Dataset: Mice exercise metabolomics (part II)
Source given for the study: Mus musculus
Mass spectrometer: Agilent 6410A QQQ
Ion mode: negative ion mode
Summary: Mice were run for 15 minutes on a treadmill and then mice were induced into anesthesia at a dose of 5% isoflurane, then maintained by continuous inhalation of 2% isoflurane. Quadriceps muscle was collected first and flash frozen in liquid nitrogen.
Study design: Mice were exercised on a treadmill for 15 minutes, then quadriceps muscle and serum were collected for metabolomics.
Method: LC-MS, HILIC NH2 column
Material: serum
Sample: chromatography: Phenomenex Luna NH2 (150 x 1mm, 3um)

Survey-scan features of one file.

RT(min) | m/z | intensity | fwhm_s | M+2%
26.99 | 261.065 | 2.1e3 | 58 | -
26.99 | 209.942 | 2.1e3 | 122 | -
27.05 | 265.156 | 5.2e3 | 10 | -
27.05 | 227.210 | 3.2e3 | 10 | -
27.07 | 433.302 | 4.1e3 | 42 | -
27.09 | 248.981 | 3.2e4 | 22 | -
27.09 | 255.239 | 1.0e4 | 201 | -
27.09 | 281.257 | 2.2e3 | 13 | -
27.09 | 487.290 | 2.1e3 | 41 | -
27.15 | 339.043 | 1.9e3 | 29 | -
27.17 | 283.272 | 4.8e3 | 33 | -
27.17 | 325.027 | 2.2e3 | 89 | -
27.19 | 175.049 | 3.1e4 | 349 | -
27.24 | 207.076 | 1.9e4 | 215 | -
27.24 | 233.051 | 2.3e3 | 23 | -
27.24 | 174.068 | 1.9e3 | 40 | -
27.27 | 233.001 | 2.1e3 | 5 | -
27.29 | 258.931 | 3.2e3 | 28 | -
27.29 | 287.918 | 2.0e3 | 340 | -
27.35 | 156.956 | 2.1e3 | 20 | -
27.52 | 233.931 | 2.7e3 | 24 | -
27.54 | 157.132 | 2.4e3 | 42 | -
27.57 | 208.940 | 1.2e4 | 206 | -
27.57 | 249.041 | 2.9e3 | 15 | -
27.57 | 194.941 | 2.7e3 | 17 | -
27.59 | 249.044 | 3.0e3 | 26 | -
27.65 | 288.916 | 5.0e3 | 235 | -
27.67 | 156.955 | 1.9e3 | 64 | -
27.69 | 157.129 | 2.3e3 | 22 | -
27.75 | 233.005 | 2.2e3 | 6 | -
27.79 | 234.929 | 2.3e3 | 100 | -
27.79 | 233.001 | 1.9e3 | 28 | -
27.89 | 194.941 | 2.3e3 | 25 | -
27.99 | 233.933 | 1.9e3 | 12 | -
28.19 | 193.062 | 2.9e3 | 133 | -
28.22 | 233.930 | 2.2e3 | 101 | -
28.25 | 194.913 | 3.3e3 | 89 | -
28.27 | 419.017 | 2.6e3 | 51 | -
28.32 | 233.005 | 2.0e3 | 6 | -
28.45 | 194.941 | 2.5e3 | 22 | -
28.52 | 176.052 | 4.8e3 | 154 | -
28.82 | 285.107 | 4.4e3 | 135 | -
28.82 | 209.074 | 2.0e3 | 30 | -
28.87 | 194.940 | 2.3e3 | 78 | -
28.92 | 177.048 | 2.0e3 | 93 | -
29.07 | 249.043 | 3.6e3 | 117 | -
29.07 | 261.064 | 2.2e3 | 109 | -
29.10 | 208.076 | 4.0e3 | 246 | -
29.10 | 194.911 | 2.8e3 | 153 | -
29.14 | 233.004 | 2.2e3 | 52 | -
29.19 | 176.049 | 5.0e3 | 333 | -
29.20 | 174.961 | 1.9e3 | 69 | -
29.37 | 193.060 | 3.2e3 | 53 | -
29.44 | 227.208 | 2.1e3 | 75 | -
29.44 | 256.240 | 1.9e3 | 19 | -
29.47 | 265.154 | 2.4e3 | 189 | -
29.49 | 233.003 | 2.1e3 | 26 | -
29.52 | 175.047 | 3.5e4 | 19 | -
29.57 | 177.048 | 2.1e3 | 34 | -
29.72 | 193.061 | 2.8e3 | 14 | -
29.75 | 336.904 | 2.0e3 | 34 | -
29.94 | 233.051 | 2.8e3 | 151 | -
29.94 | 177.048 | 2.0e3 | 8 | -
29.97 | 177.045 | 2.0e3 | 18 | -
30.09 | 210.936 | 4.1e3 | 7 | -
30.17 | 233.006 | 2.1e3 | 4 | -
30.20 | 157.129 | 3.3e3 | 11 | -
30.27 | 227.207 | 2.0e3 | 82 | -
30.32 | 157.126 | 2.9e3 | 6 | -
30.35 | 177.046 | 2.1e3 | 88 | -
30.57 | 255.237 | 8.7e3 | 78 | -
30.82 | 249.041 | 3.9e3 | 92 | -
30.95 | 233.048 | 2.6e3 | 73 | -
30.95 | 116.967 | 2.1e3 | 78 | -
30.99 | 171.144 | 2.2e3 | 213 | -
31.09 | 157.128 | 3.2e3 | 78 | -
31.17 | 417.078 | 2.1e3 | 249 | -
31.19 | 115.082 | 1.9e3 | 244 | -
31.34 | 233.046 | 2.4e3 | 16 | -
31.44 | 249.039 | 3.6e3 | 16 | -
31.45 | 207.075 | 2.2e4 | 246 | -
31.54 | 247.049 | 8.4e3 | 288 | -
31.54 | 255.239 | 8.2e3 | 11 | -
31.70 | 157.126 | 2.8e3 | 5 | -
31.74 | 208.075 | 3.9e3 | 71 | -
31.77 | 233.047 | 2.5e3 | 58 | -
31.80 | 177.046 | 1.9e3 | 14 | -
31.85 | 233.049 | 2.4e3 | 12 | -
31.87 | 116.966 | 2.0e3 | 17 | -
31.95 | 233.004 | 2.6e3 | 110 | -
32.14 | 258.926 | 2.1e3 | 79 | -
32.17 | 59.018 | 2.4e3 | 288 | -
32.32 | 177.046 | 2.1e3 | 66 | -
32.34 | 249.040 | 4.3e3 | 66 | -
32.75 | 233.050 | 2.3e3 | 8 | -
32.94 | 249.040 | 4.6e3 | 67 | -
33.02 | 233.046 | 2.1e3 | 10 | -
33.04 | 141.021 | 2.6e3 | 108 | -
33.14 | 194.909 | 1.9e3 | 79 | -
33.39 | 208.075 | 3.9e3 | 54 | -
33.45 | 233.046 | 2.1e3 | 21 | -
33.65 | 247.047 | 1.0e4 | 139 | -
33.87 | 233.004 | 2.5e3 | 45 | -
33.87 | 233.048 | 2.1e3 | 7 | -
34.03 | 258.924 | 1.9e3 | 65 | -
34.08 | 177.045 | 2.2e3 | 94 | -
34.13 | 261.060 | 2.8e3 | 58 | -
34.13 | 286.917 | 2.2e3 | 6 | -
34.17 | 285.105 | 5.6e3 | 335 | -
34.25 | 261.062 | 2.4e3 | 5 | -
34.32 | 171.142 | 2.4e3 | 180 | -
34.33 | 261.058 | 2.6e3 | 4 | -
34.42 | 233.044 | 2.4e3 | 21 | -
34.43 | 141.020 | 3.0e3 | 72 | -
34.58 | 177.043 | 1.9e3 | 7 | -
34.75 | 115.079 | 1.9e3 | 73 | -
34.85 | 249.041 | 5.4e3 | 14 | -
